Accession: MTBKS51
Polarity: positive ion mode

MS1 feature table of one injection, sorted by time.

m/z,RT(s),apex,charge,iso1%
439.383,927,1.0e2,-,-
499.394,927,8.6e1,-,-
516.431,927,8.3e1,-,-
612.521,927,7.5e1,-,-
621.583,927,7.4e1,-,-
456.449,927,6.3e1,-,-
552.532,927,1.4e2,-,-
563.509,927,1.2e2,-,-
476.402,927,1.1e2,-,-
436.367,927,9.1e1,-,-
630.588,927,6.6e1,-,-
699.592,927,6.2e1,-,-
638.647,927,5.3e1,-,-
617.458,927,4.7e1,-,-
528.539,927,4.5e1,-,-
174.959,927,4.2e1,-,-
711.598,927,3.2e1,-,-
791.596,927,3.1e1,-,-
675.498,927,2.9e1,-,-
562.512,928,1.5e2,-,-
466.417,928,1.3e2,-,-
479.420,928,1.1e2,-,-
497.469,928,1.1e2,-,-
610.611,928,8.7e1,-,-
657.546,928,5.0e1,-,-
486.393,928,4.8e1,-,-
701.578,928,4.5e1,-,-
704.682,928,4.3e1,-,-
525.387,928,4.0e1,-,-
313.229,928,3.1e1,-,-
454.390,928,1.6e2,-,-
492.439,928,1.3e2,-,-
447.356,928,1.3e2,-,-
565.525,928,1.1e2,-,-
525.505,928,9.2e1,-,-
554.457,928,8.6e1,-,-
555.448,928,7.9e1,-,-
486.378,928,5.0e1,-,-
442.419,928,5.0e1,-,-
660.479,928,3.8e1,-,-
373.241,928,3.3e1,-,-
440.354,929,1.6e2,-,-
549.502,929,1.4e2,-,-
533.465,929,1.3e2,-,-
526.520,929,1.1e2,-,-
437.373,929,1.0e2,-,-
517.436,929,1.0e2,-,-
470.454,929,8.6e1,-,-
596.589,929,8.5e1,-,-
502.414,929,7.5e1,-,-
379.297,929,7.1e1,-,-
685.587,929,5.7e1,-,-
644.594,929,5.5e1,-,-
444.339,929,4.4e1,-,-
669.575,929,4.2e1,-,-
555.558,929,3.9e1,-,-
486.489,929,3.8e1,-,-
156.990,929,3.7e1,-,-
834.603,929,3.6e1,-,-
592.555,929,1.3e2,-,-
452.392,929,1.2e2,-,-
604.564,929,1.1e2,-,-
478.416,929,1.1e2,-,-
589.514,929,1.1e2,-,-
499.387,929,1.0e2,-,-
481.429,929,1.0e2,-,-
585.489,929,9.8e1,-,-
422.353,929,8.9e1,-,-
635.599,929,7.1e1,-,-
790.582,929,5.5e1,-,-
575.511,930,1.0e2,-,-
615.498,930,1.0e2,-,-
599.495,930,1.0e2,-,-
511.486,930,1.0e2,-,-
539.515,930,9.8e1,-,-
582.582,930,9.8e1,-,-
484.480,930,9.3e1,-,-
636.627,930,8.2e1,-,-
443.328,930,8.1e1,-,-
646.605,930,7.7e1,-,-
427.374,930,7.3e1,-,-
417.316,930,2.8e1,-,-
468.417,930,1.5e2,-,-
578.553,930,1.3e2,-,-
541.439,930,9.8e1,-,-
223.986,930,7.5e1,-,-
659.514,930,7.3e1,-,-
616.459,930,6.3e1,-,-
339.268,930,4.9e1,-,-
354.283,930,4.6e1,-,-
715.599,930,4.0e1,-,-
745.563,930,3.2e1,-,-
573.477,931,1.4e2,-,-
487.374,931,1.2e2,-,-
410.345,931,1.1e2,-,-
587.496,931,9.7e1,-,-
411.355,931,8.6e1,-,-
431.331,931,6.8e1,-,-
408.343,931,6.6e1,-,-
610.503,931,5.8e1,-,-
707.485,931,3.7e1,-,-
472.477,931,3.7e1,-,-
531.446,932,1.4e2,-,-
622.604,932,1.0e2,-,-
271.271,932,8.5e1,-,-
613.504,932,7.4e1,-,-
413.357,932,6.3e1,-,-
676.653,932,6.2e1,-,-
426.382,932,5.1e1,-,-
499.500,932,4.8e1,-,-
453.773,932,4.7e1,-,-
471.462,932,3.3e1,-,-
458.462,932,2.8e1,-,-
493.439,932,1.3e2,-,-
620.595,932,1.1e2,-,-
544.465,932,1.1e2,-,-
407.326,932,7.6e1,-,-
664.662,932,6.0e1,-,-
654.570,932,5.5e1,-,-
427.382,932,5.4e1,-,-
472.370,932,4.2e1,-,-
402.282,932,2.9e1,-,-
614.489,933,1.7e2,-,-
580.557,933,1.5e2,-,-
449.371,933,1.2e2,-,-
577.524,933,9.6e1,-,-
484.471,933,9.5e1,-,-
632.598,933,8.5e1,-,-
715.482,933,6.5e1,-,-
581.465,933,6.3e1,-,-
595.464,933,5.7e1,-,-
494.803,933,4.6e1,-,-
717.550,933,4.5e1,-,-
494.456,933,1.6e2,-,-
546.488,933,1.5e2,-,-
571.464,933,1.3e2,-,-
438.378,933,1.0e2,-,-
526.525,933,1.0e2,-,-
539.522,933,9.8e1,-,-
569.453,933,8.2e1,-,-
471.355,933,7.3e1,-,-
420.340,933,7.1e1,-,-
149.948,933,6.6e1,-,-
339.262,933,5.2e1,-,-
415.300,933,5.0e1,-,-
513.510,933,4.7e1,-,-
467.331,933,4.3e1,-,-
501.397,934,1.2e2,-,-
555.442,934,8.4e1,-,-
366.312,934,7.5e1,-,-
458.349,934,4.3e1,-,-
405.307,934,3.7e1,-,-
217.102,934,3.5e1,-,-
760.581,934,3.2e1,-,-
533.456,934,1.5e2,-,-
523.483,934,1.4e2,-,-
479.418,934,1.3e2,-,-
664.648,934,7.2e1,-,-
662.637,934,7.1e1,-,-
700.555,934,5.8e1,-,-
351.267,934,5.1e1,-,-
653.543,934,5.1e1,-,-
395.333,934,4.8e1,-,-
661.481,934,4.2e1,-,-
660.477,934,4.0e1,-,-
432.331,934,3.9e1,-,-
481.329,934,3.7e1,-,-
606.576,935,1.3e2,-,-
690.673,935,4.8e1,-,-
663.651,935,3.2e1,-,-
401.283,935,1.1e2,-,-
555.555,935,4.7e1,-,-
586.490,936,1.5e2,-,-
401.278,936,1.1e2,-,-
516.426,936,1.1e2,-,-
634.606,936,1.1e2,-,-
457.343,936,9.3e1,-,-
616.568,936,7.8e1,-,-
671.564,936,7.1e1,-,-
380.325,936,6.4e1,-,-
393.318,936,5.1e1,-,-
666.677,936,3.6e1,-,-
795.525,936,3.4e1,-,-
545.464,936,1.2e2,-,-
424.354,936,1.1e2,-,-
602.540,936,1.1e2,-,-
284.906,936,7.8e1,-,-
613.529,936,7.8e1,-,-
366.315,936,7.7e1,-,-
469.332,936,5.6e1,-,-
412.357,936,4.9e1,-,-
453.779,936,4.6e1,-,-
367.313,936,3.8e1,-,-
381.319,936,3.6e1,-,-
600.496,937,1.5e2,-,-
576.530,937,1.5e2,-,-
658.504,937,1.3e2,-,-
485.373,937,1.3e2,-,-
499.392,937,1.0e2,-,-
476.406,937,1.0e2,-,-
490.415,937,1.0e2,-,-
464.400,937,9.9e1,-,-
483.450,937,9.0e1,-,-
380.321,937,7.8e1,-,-
363.266,937,6.7e1,-,-
456.433,937,6.4e1,-,-
351.258,937,5.4e1,-,-
385.336,937,4.9e1,-,-
542.548,937,4.8e1,-,-
528.533,937,4.7e1,-,-
417.310,937,4.6e1,-,-
730.544,937,3.7e1,-,-
804.587,937,3.1e1,-,-
521.470,937,1.7e2,-,-
507.455,937,1.3e2,-,-
587.505,937,1.1e2,-,-
640.563,937,7.2e1,-,-
676.641,937,6.6e1,-,-
149.948,937,5.6e1,-,-
649.616,937,5.2e1,-,-
245.877,937,5.0e1,-,-
375.260,937,4.7e1,-,-
521.466,938,1.5e2,-,-
614.480,938,1.4e2,-,-
606.580,938,1.3e2,-,-
513.413,938,9.9e1,-,-
596.598,938,9.3e1,1,38
597.491,938,8.9e1,-,-
470.452,938,8.7e1,-,-
434.351,938,6.5e1,-,-
659.498,938,6.1e1,-,-
444.336,938,4.7e1,-,-
322.291,938,3.4e1,-,-
574.515,938,1.6e2,-,-
487.383,938,1.4e2,-,-
555.452,938,1.1e2,-,-
601.505,938,1.0e2,-,-
628.523,938,9.7e1,-,-
409.344,938,9.2e1,-,-
379.300,938,8.3e1,-,-
533.366,938,7.2e1,-,-
500.403,938,7.1e1,-,-
514.422,938,7.0e1,-,-
387.257,938,2.9e1,-,-
535.480,939,1.5e2,-,-
540.534,939,1.3e2,-,-
605.546,939,1.0e2,-,-
511.382,939,6.0e1,-,-
688.656,939,5.6e1,-,-
394.335,939,4.8e1,-,-
336.288,939,4.0e1,-,-
580.564,939,1.4e2,-,-
473.366,939,1.3e2,-,-
525.497,939,1.1e2,-,-
512.398,939,9.4e1,-,-
474.379,939,7.3e1,-,-
626.537,939,6.0e1,-,-
282.270,939,4.7e1,-,-
569.574,939,4.5e1,-,-
745.557,939,4.2e1,-,-
583.585,939,3.9e1,-,-
398.350,939,3.8e1,-,-
503.421,940,1.3e2,-,-
542.428,940,1.2e2,-,-
478.415,940,1.1e2,-,-
620.602,940,9.8e1,-,-
634.616,940,8.2e1,-,-
391.285,940,7.1e1,-,-
674.629,940,6.3e1,-,-
497.378,940,6.2e1,-,-
696.609,940,5.7e1,-,-
426.385,940,5.7e1,-,-
429.311,940,5.6e1,-,-
624.520,940,4.9e1,-,-
556.567,940,4.4e1,-,-
367.309,940,4.3e1,-,-
513.517,940,4.1e1,-,-
792.597,940,3.6e1,-,-
559.479,940,1.2e2,-,-
438.381,940,1.2e2,-,-
598.495,940,1.0e2,-,-
593.557,940,8.8e1,-,-
650.647,940,7.2e1,-,-
654.582,940,5.8e1,-,-
567.550,941,8.0e1,-,-
639.542,941,7.1e1,-,-
629.470,941,6.7e1,-,-
115.962,941,4.2e1,-,-
684.199,941,3.4e1,-,-
338.337,941,1.4e2,1,30
473.371,941,1.3e2,-,-
527.417,941,1.2e2,-,-
481.438,941,1.1e2,-,-
575.515,941,1.1e2,-,-
443.332,941,1.1e2,-,-
702.536,941,9.6e1,-,-
611.501,941,9.1e1,-,-
624.627,941,7.8e1,-,-
357.252,941,7.5e1,-,-
659.506,941,7.0e1,-,-
377.295,941,6.5e1,-,-
582.479,941,5.9e1,-,-
408.344,941,5.6e1,-,-
485.483,941,5.1e1,-,-
354.280,941,4.9e1,-,-
602.543,942,1.4e2,-,-
606.571,942,1.4e2,-,-
630.577,942,1.0e2,-,-
646.613,942,9.3e1,-,-
525.399,942,6.1e1,-,-
751.502,942,4.2e1,-,-
339.258,942,4.2e1,-,-
711.582,942,4.1e1,-,-
748.561,942,3.1e1,-,-
599.497,942,1.2e2,-,-
425.365,942,1.2e2,-,-
525.504,942,1.0e2,-,-
365.282,942,7.0e1,-,-
527.520,942,6.8e1,-,-
432.332,942,4.3e1,-,-
717.544,942,4.3e1,-,-
112.087,942,3.6e1,-,-
634.598,943,1.1e2,-,-
644.605,943,5.9e1,-,-
442.417,943,5.1e1,-,-
499.498,943,4.9e1,-,-
291.245,943,4.4e1,-,-
447.357,943,1.6e2,-,-
563.502,943,1.5e2,-,-
604.551,943,1.3e2,-,-
504.436,943,1.2e2,-,-
424.358,943,1.1e2,-,-
357.258,943,8.8e1,-,-
655.535,943,6.8e1,-,-
663.637,943,5.3e1,-,-
758.573,943,3.6e1,-,-
680.667,943,3.6e1,-,-
495.450,944,1.3e2,-,-
439.385,944,1.0e2,-,-
684.570,944,9.4e1,-,-
568.467,944,8.8e1,-,-
470.447,944,8.4e1,-,-
363.273,944,8.3e1,-,-
514.418,944,7.2e1,-,-
603.465,944,5.4e1,-,-
623.618,944,5.2e1,-,-
682.586,944,4.5e1,-,-
463.385,944,1.5e2,-,-
533.468,944,1.4e2,-,-
581.565,944,7.9e1,-,-
640.559,944,7.4e1,-,-
366.311,944,7.3e1,-,-
384.341,944,7.2e1,-,-
595.589,944,7.1e1,-,-
672.510,944,5.5e1,-,-
745.546,944,4.8e1,-,-
686.537,944,4.8e1,-,-
486.495,944,3.7e1,-,-
556.450,945,1.4e2,-,-
479.421,945,1.4e2,-,-
512.499,945,1.3e2,-,-
664.646,945,7.7e1,-,-
417.304,945,4.6e1,-,-
385.338,945,4.6e1,-,-
481.435,945,1.3e2,-,-
608.588,945,1.3e2,-,-
483.362,945,7.6e1,-,-
456.439,945,6.9e1,-,-
353.283,945,5.8e1,-,-
102.089,945,5.0e1,-,-
707.491,945,4.7e1,-,-
282.272,945,4.3e1,-,-
411.351,946,1.1e2,-,-
624.600,946,1.0e2,-,-
616.565,946,9.0e1,-,-
674.640,946,6.8e1,-,-
500.510,946,3.8e1,-,-
563.510,946,1.6e2,-,-
453.400,946,1.3e2,-,-
610.610,946,9.4e1,-,-
140.996,946,7.2e1,-,-
486.378,946,6.6e1,-,-
273.162,946,5.3e1,-,-
528.536,946,5.3e1,-,-
790.593,946,4.9e1,-,-
245.875,946,4.8e1,-,-
513.508,946,4.7e1,-,-
583.586,946,3.9e1,-,-
467.414,947,1.4e2,-,-
530.444,947,1.3e2,-,-
657.551,947,7.8e1,-,-
644.591,947,7.7e1,-,-
426.373,947,6.0e1,-,-
728.568,947,5.3e1,-,-
339.267,947,5.1e1,-,-
485.478,947,3.8e1,-,-
547.477,947,1.6e2,-,-
543.444,947,1.4e2,-,-
587.497,947,1.3e2,-,-
424.361,947,1.2e2,-,-
